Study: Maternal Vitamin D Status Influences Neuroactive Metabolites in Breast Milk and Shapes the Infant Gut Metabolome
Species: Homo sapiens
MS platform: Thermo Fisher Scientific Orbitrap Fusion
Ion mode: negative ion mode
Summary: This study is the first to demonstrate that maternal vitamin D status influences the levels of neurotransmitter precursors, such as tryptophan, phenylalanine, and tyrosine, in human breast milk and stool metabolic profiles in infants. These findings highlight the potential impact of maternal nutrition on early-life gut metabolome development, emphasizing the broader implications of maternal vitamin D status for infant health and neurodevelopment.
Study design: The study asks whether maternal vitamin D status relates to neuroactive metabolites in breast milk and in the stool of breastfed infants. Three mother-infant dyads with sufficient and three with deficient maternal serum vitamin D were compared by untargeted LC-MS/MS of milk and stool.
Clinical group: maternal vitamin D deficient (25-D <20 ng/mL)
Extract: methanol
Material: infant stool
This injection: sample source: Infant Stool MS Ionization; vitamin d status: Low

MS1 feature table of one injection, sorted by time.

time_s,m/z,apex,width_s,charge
839,460.2916,2.3e4,8,-
839,117.0192,6.7e4,8,1
839,244.0827,4.0e4,13,-
840,526.2407,5.8e4,10,1
840,286.0027,2.2e4,19,-
841,591.3089,4.4e4,9,1
841,478.1833,2.3e4,11,-
841,351.1194,2.7e4,9,1
841,371.0980,2.4e4,10,1
841,261.1344,2.4e4,10,1
842,383.2046,4.0e4,9,1
842,409.1727,3.1e4,9,1
843,477.1799,9.4e4,11,-
843,295.1396,6.6e4,8,1
843,243.1350,3.6e4,8,1
844,360.1562,2.3e4,13,-
844,623.2637,2.1e4,8,1
844,188.0353,1.0e5,3,-
844,186.1136,2.6e4,9,-
844,490.2195,2.2e4,10,-
845,207.9311,1.0e5,15,-
845,361.2229,6.8e4,12,1
845,586.2749,5.3e4,9,-
846,420.1597,7.7e4,9,1
846,468.2463,4.4e4,8,-
846,117.0192,6.6e4,6,-
847,145.0506,4.3e4,28,-
847,426.1954,2.2e4,9,1
848,323.1358,5.1e4,9,1
849,132.8678,4.3e4,2,-
849,188.9332,3.5e4,4,-
849,482.7890,2.9e4,2,-
849,340.8540,2.5e4,2,-
849,307.8558,1.4e5,3,1
849,121.0294,1.3e5,3,-
849,338.8586,7.3e4,2,-
849,102.9487,6.5e4,2,-
849,230.9961,4.9e4,3,-
849,287.9602,3.6e4,3,-
849,123.9464,3.3e4,2,-
